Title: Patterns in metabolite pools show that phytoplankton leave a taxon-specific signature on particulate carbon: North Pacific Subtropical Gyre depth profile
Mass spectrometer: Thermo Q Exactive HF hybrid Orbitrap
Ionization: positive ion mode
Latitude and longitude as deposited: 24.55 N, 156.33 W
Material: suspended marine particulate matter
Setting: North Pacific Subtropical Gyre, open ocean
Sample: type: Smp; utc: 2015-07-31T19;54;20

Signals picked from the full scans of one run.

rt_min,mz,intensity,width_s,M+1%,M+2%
10.19,478.317,4.8e4,2,25,-
10.19,216.096,3.9e4,7,-,-
10.19,307.227,2.6e5,3,20,-
10.19,370.295,1.1e5,3,22,-
10.19,347.219,9.1e4,3,21,13
10.19,214.253,7.6e4,3,16,-
10.19,289.216,5.4e4,3,-,-
10.19,331.246,3.3e4,3,-,-
10.21,199.988,2.4e5,4,5,-
10.23,147.044,4.8e4,3,-,-
10.23,241.216,3.4e4,5,-,-
10.23,277.180,3.4e5,3,18,-
10.23,221.117,9.5e4,3,16,-
10.25,111.044,4.9e5,2,-,-
10.25,110.060,8.3e4,2,-,-
10.25,113.060,7.7e4,2,-,-
10.25,96.045,6.7e4,2,-,-
10.25,143.034,6.5e4,2,-,-
10.25,129.055,6.2e4,2,-,-
10.25,113.024,6.0e4,2,-,-
10.25,306.248,5.7e4,3,22,-
10.25,455.241,4.5e4,3,-,-
10.25,99.045,4.3e4,2,-,-
10.25,126.055,4.2e4,2,-,-
10.25,141.047,1.3e5,4,11,-
10.25,415.248,1.0e5,3,27,-
10.25,216.096,4.0e4,6,-,-
10.26,199.988,2.4e5,3,4,-
10.26,91.030,6.2e4,5,-,-
10.26,105.045,5.6e4,14,-,-
10.26,301.216,3.2e4,3,-,-
10.27,399.251,2.4e5,3,19,-
10.28,111.021,2.5e5,8,-,-
10.29,199.988,2.4e5,4,-,-
10.30,327.251,1.7e5,3,15,-
10.30,305.269,1.5e5,3,17,-
10.30,322.295,1.1e5,3,14,-
10.30,297.058,8.6e4,3,8,18
10.30,116.053,7.0e4,4,-,-
10.30,311.277,7.0e4,3,18,-
10.30,309.206,3.2e4,4,-,-
10.31,261.243,1.1e5,3,12,-
10.31,283.224,7.3e4,3,16,-
10.31,267.251,5.9e4,3,15,-
10.33,163.075,8.4e4,4,12,-
10.33,91.030,6.7e4,5,-,-
10.33,349.162,8.6e4,3,25,-
10.33,365.136,4.1e4,3,-,-
10.34,123.046,3.7e4,8,-,-
10.35,306.248,1.1e5,5,20,-
10.36,293.175,6.9e4,4,19,-
10.36,301.216,3.8e4,3,-,-
10.37,111.021,2.5e5,7,-,-
10.37,216.096,4.8e4,3,-,-
10.38,199.988,2.4e5,11,5,-
10.39,188.564,6.5e4,42,-,-
10.39,672.454,4.5e4,4,35,-
10.39,271.227,1.5e5,5,17,-
10.40,415.248,8.5e4,2,31,-
10.40,433.259,5.4e4,3,31,-
10.40,450.286,5.1e4,3,29,-
10.40,123.046,4.0e4,5,-,-
10.41,91.030,5.7e4,2,-,-
10.43,127.039,4.6e5,2,-,-
10.43,219.174,4.2e5,4,13,-
10.43,141.047,1.6e5,2,8,-
10.43,111.044,1.2e5,2,-,-
10.43,99.045,5.5e4,2,-,-
10.43,126.055,4.9e4,2,-,-
10.43,124.040,4.8e4,2,-,-
10.43,221.117,4.4e4,4,-,-
10.43,294.207,3.8e4,3,-,-
10.43,115.039,3.7e4,6,-,-
10.43,145.050,3.4e4,2,-,-
10.45,91.030,6.6e4,3,-,-
10.46,249.185,3.2e5,4,16,-
10.47,111.021,2.5e5,3,-,-
10.48,111.044,1.2e5,2,-,-
10.48,110.060,6.9e4,2,-,-
10.48,96.045,5.2e4,2,-,-
10.48,113.024,3.4e4,2,-,-
10.48,126.055,3.1e4,2,-,-
10.49,321.243,1.8e5,4,19,-
10.49,380.301,3.4e4,7,28,-
10.50,194.118,4.1e5,733,-,-
10.50,123.046,3.8e4,6,-,-
10.50,341.230,4.3e4,7,-,-
10.51,322.242,4.1e4,3,-,-
10.52,91.030,6.5e4,6,-,-
10.54,317.211,4.3e4,3,-,-
10.54,327.078,3.1e5,3,20,-
10.54,111.021,2.5e5,9,-,-
10.54,372.136,3.8e4,3,-,-
10.54,336.275,3.5e4,8,-,-
10.56,424.364,3.1e4,4,-,-
10.58,216.096,4.2e4,15,-,-
10.59,123.046,4.1e4,3,-,-
10.60,269.248,8.6e4,3,21,-
10.61,321.243,1.2e5,3,20,-
10.66,163.076,5.0e5,7,10,-
10.66,343.154,1.8e5,7,24,-
10.66,190.050,1.6e5,6,11,-
10.66,127.039,1.4e5,2,-,-
10.66,105.034,6.6e4,7,-,-
10.66,365.136,2.9e5,7,21,-
10.66,388.212,1.0e5,7,-,-
10.66,360.181,7.6e4,6,21,-
10.66,326.194,6.8e4,5,18,-
10.66,301.141,6.6e4,5,14,-
10.66,348.162,5.3e4,7,-,-
10.66,285.167,5.2e4,5,18,-
10.69,430.889,5.6e4,3,-,-
10.69,432.886,4.8e4,3,-,-
10.69,428.892,3.2e4,3,-,-
10.69,277.180,5.0e4,5,20,-
10.70,730.496,4.3e4,4,36,-
10.71,205.086,5.4e4,5,-,-
10.73,91.030,6.7e4,11,-,-
10.73,341.267,6.0e4,3,27,-
10.73,319.285,5.4e4,3,-,-
10.73,216.096,3.7e4,12,-,-
10.73,325.293,3.7e4,3,-,-
10.74,336.311,4.5e4,3,-,-
10.75,475.298,4.6e4,3,34,-
10.76,199.988,2.1e5,2,-,-
10.76,275.258,7.3e4,3,-,-
10.76,209.190,4.0e4,7,-,-
10.77,157.105,4.0e4,226,-,-
10.81,91.030,6.3e4,4,-,-
10.81,123.046,3.7e4,5,-,-
10.84,238.199,4.2e4,3,-,-
10.86,111.021,2.2e5,12,-,-
10.88,216.095,3.7e4,14,-,-
10.90,111.021,2.1e5,3,-,-
10.90,91.030,6.7e4,8,-,-
10.91,256.264,3.5e4,4,-,-
10.92,127.039,2.6e5,2,-,-
10.92,111.044,8.5e4,2,-,-
10.92,233.190,3.2e4,3,-,-
10.92,219.175,7.4e4,4,16,-
10.93,482.406,8.1e4,4,29,-
10.93,123.046,3.7e4,3,-,-
10.94,91.055,2.9e5,4,9,-
10.94,335.126,1.9e5,3,21,-
10.94,358.202,1.8e5,3,23,-
10.94,319.152,1.6e5,3,20,-
10.94,205.086,1.1e5,4,15,-
10.95,438.380,1.5e5,4,23,-
10.95,443.335,8.4e4,4,25,-
10.95,421.353,3.2e4,4,31,-
10.96,127.039,2.4e5,2,-,-
10.96,190.050,1.8e5,4,-,-
10.96,141.047,1.2e5,2,-,-
10.96,111.044,3.5e4,2,-,-
10.96,121.029,3.5e4,4,-,-
10.97,111.021,2.2e5,4,-,-
10.97,216.096,4.4e4,19,-,-
10.97,297.243,3.4e4,7,-,-
10.98,399.309,9.0e4,4,21,-
10.98,123.046,3.7e4,2,-,-
10.99,394.353,1.8e5,4,22,-
10.99,377.327,9.1e4,4,24,-
10.99,355.282,1.3e5,3,21,-
10.99,339.308,7.6e4,4,20,-
10.99,788.538,3.8e4,6,42,-
11.00,111.021,2.2e5,4,-,-
11.00,350.327,8.8e4,4,21,-
11.01,123.046,4.1e4,10,-,-
11.02,519.220,8.6e4,6,25,14
11.03,554.257,3.5e4,6,35,-
11.03,91.030,6.9e4,6,-,-
11.07,130.522,4.3e4,318,-,-
11.09,91.030,7.0e4,5,-,-
11.11,131.035,3.5e4,10,-,-
11.11,143.061,4.8e4,242,-,-
11.12,216.096,3.8e4,12,-,-
11.13,349.274,3.9e4,3,39,-
11.13,111.541,3.5e4,48,-,-
11.13,688.625,3.4e4,4,46,-
11.14,111.021,2.3e5,17,-,-
11.14,105.045,6.1e4,40,-,-
11.15,127.039,1.5e5,2,-,-
11.15,141.047,1.5e5,2,10,-
11.15,111.044,3.7e4,2,-,-
11.15,96.045,3.6e4,2,-,-
11.15,110.060,3.5e4,2,-,-
11.15,126.055,3.2e4,2,-,-
11.18,123.046,3.3e4,5,-,-
11.21,127.039,1.0e5,2,-,-
11.25,299.258,6.3e4,7,-,-
11.26,301.216,3.5e4,3,-,-
11.28,496.421,7.5e4,5,28,-
11.28,216.095,3.3e4,16,-,-
11.30,452.395,1.6e5,4,25,-
11.30,123.046,3.3e4,13,-,-
11.31,199.988,1.8e5,102,5,-
11.31,457.351,1.1e5,4,26,-
11.31,435.369,4.3e4,4,29,-
11.34,111.021,1.9e5,2,-,-
11.35,408.369,1.7e5,4,23,-
